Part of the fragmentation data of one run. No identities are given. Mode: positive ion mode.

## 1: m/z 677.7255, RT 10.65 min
peaks = [(198.864,45),(380.255,57),(438.295,82),(447.292,48),(467.817,50),(496.335,82),(498.330,45),(569.384,46),(576.391,49),(577.382,49),(583.392,49),(674.458,100),(675.454,96),(675.951,54)]

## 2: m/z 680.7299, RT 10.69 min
peaks = [(677.458,62),(677.710,100),(677.958,78),(678.210,52),(678.459,29),(678.712,10)]

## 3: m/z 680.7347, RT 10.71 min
peaks = [(677.462,46),(677.709,100),(677.960,84),(678.116,4),(678.212,45),(678.461,24),(678.713,12)]

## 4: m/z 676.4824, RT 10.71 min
peaks = [(216.923,19),(342.222,23),(409.269,35),(487.329,27),(496.335,31),(497.326,27),(673.120,24),(673.458,65),(673.708,75),(673.965,100),(674.212,40),(674.463,41),(674.960,23),(676.474,20)]

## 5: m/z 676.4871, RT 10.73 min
peaks = [(175.135,15),(409.275,13),(438.291,17),(454.973,13),(612.412,20),(641.443,13),(673.128,14),(673.457,100),(673.716,58),(673.796,12),(673.857,13),(673.958,45),(674.214,57),(674.463,27)]

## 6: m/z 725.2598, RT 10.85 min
peaks = [(158.966,53),(548.357,51),(709.741,49),(709.981,68),(710.241,78),(721.517,86),(721.741,100),(721.988,60),(722.496,66)]

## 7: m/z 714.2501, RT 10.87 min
peaks = [(699.229,47),(699.485,27),(710.481,96),(710.742,68),(710.986,100),(711.235,50),(711.480,31),(712.142,23),(712.247,23),(712.479,23)]

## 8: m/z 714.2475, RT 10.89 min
peaks = [(468.309,22),(677.961,34),(699.224,29),(699.479,26),(699.726,26),(710.495,80),(710.731,55),(710.986,100),(711.232,32),(711.500,25)]

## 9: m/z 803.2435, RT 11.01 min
peaks = [(99.085,48),(226.955,59),(438.288,100),(467.317,57),(496.333,62),(525.349,97)]

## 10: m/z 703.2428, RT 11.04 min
peaks = [(688.709,26),(699.478,39),(699.723,100),(699.977,57),(700.231,59),(701.474,50)]

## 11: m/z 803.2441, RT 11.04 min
peaks = [(226.955,70),(438.288,100),(496.326,81),(496.837,51),(525.344,83),(583.389,73),(783.535,52)]

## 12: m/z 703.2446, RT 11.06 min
peaks = [(447.281,24),(487.332,23),(699.480,35),(699.721,100),(699.988,87),(700.234,25),(701.472,49)]

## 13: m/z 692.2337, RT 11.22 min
peaks = [(158.967,20),(216.926,24),(226.952,36),(409.773,19),(453.298,22),(554.867,18),(688.471,44),(688.718,100),(688.966,71),(689.479,24),(689.973,21)]

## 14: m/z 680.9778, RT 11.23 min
peaks = [(216.923,28),(226.954,23),(677.227,28),(677.462,100),(677.713,75),(677.964,55),(678.204,27),(678.440,30),(679.400,18),(679.459,61)]

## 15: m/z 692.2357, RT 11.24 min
peaks = [(216.926,15),(226.952,19),(313.195,15),(475.304,17),(663.468,15),(688.478,23),(688.717,100),(688.974,61),(689.219,35),(689.451,28)]

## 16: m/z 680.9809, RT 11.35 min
peaks = [(525.849,25),(677.463,100),(677.708,62),(677.968,60),(678.453,55),(679.454,69)]

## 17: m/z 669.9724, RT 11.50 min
peaks = [(158.969,48),(176.067,43),(216.922,43),(226.953,100),(336.068,29),(666.453,69),(666.710,59),(666.955,60),(667.215,31)]

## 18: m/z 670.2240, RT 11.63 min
peaks = [(216.929,30),(226.955,87),(666.456,49),(666.714,100),(666.951,65),(667.213,32)]

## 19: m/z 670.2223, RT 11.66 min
peaks = [(158.967,59),(216.923,36),(226.954,100),(666.702,84),(666.962,37),(667.213,37),(667.480,32)]

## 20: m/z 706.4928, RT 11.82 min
peaks = [(158.965,7),(176.068,7),(226.951,9),(554.872,8),(702.973,19),(703.500,8),(704.801,6),(706.483,100)]

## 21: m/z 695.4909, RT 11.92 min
peaks = [(158.966,100),(216.926,39),(226.954,72),(691.977,39),(692.229,38),(692.965,35),(693.442,32)]

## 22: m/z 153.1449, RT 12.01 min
peaks = [(96.084,10),(98.086,5),(124.091,8),(125.110,6),(135.095,6),(136.097,6),(153.143,100)]

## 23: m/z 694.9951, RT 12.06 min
peaks = [(158.966,57),(170.032,52),(216.924,59),(226.954,100),(525.355,42),(526.366,38),(677.466,39),(691.487,45),(691.965,82),(692.237,47),(692.464,69),(692.703,66),(693.435,35)]

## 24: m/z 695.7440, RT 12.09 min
peaks = [(90.981,38),(158.967,42),(170.034,32),(216.927,35),(226.954,100),(409.272,32),(677.468,43),(692.194,26),(692.423,32),(692.477,44),(692.727,32),(692.969,28),(693.007,25)]

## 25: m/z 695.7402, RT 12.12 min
peaks = [(90.978,27),(108.090,21),(158.967,38),(216.925,41),(226.953,100),(395.253,21),(642.439,24),(692.218,28),(692.468,26),(693.434,21)]

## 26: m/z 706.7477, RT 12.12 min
peaks = [(200.956,42),(216.927,100),(218.923,61),(226.955,60),(409.269,41),(518.338,54),(695.465,44),(702.984,38),(703.228,100),(703.479,54),(704.068,55)]

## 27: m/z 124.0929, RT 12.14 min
peaks = [(62.934,4),(79.058,5),(83.065,22),(84.063,5),(95.053,5),(105.047,9),(106.069,21),(107.074,15),(108.074,5),(110.087,3),(120.083,9),(121.091,20),(122.099,55),(124.090,100)]

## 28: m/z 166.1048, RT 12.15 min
peaks = [(68.053,4),(83.064,15),(95.058,4),(107.065,10),(110.086,4),(123.082,8),(123.092,10),(124.090,100),(125.090,6),(125.107,4),(137.107,4),(148.088,12)]

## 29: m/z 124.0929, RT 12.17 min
peaks = [(77.043,3),(79.059,9),(83.065,33),(105.048,4),(106.068,20),(107.073,15),(109.080,4),(110.086,3),(120.083,7),(121.091,22),(122.099,75),(124.090,100)]

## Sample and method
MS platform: impact
This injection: method: LC-MS C18 positive ESI, maXis Impact; run type: blank
Repository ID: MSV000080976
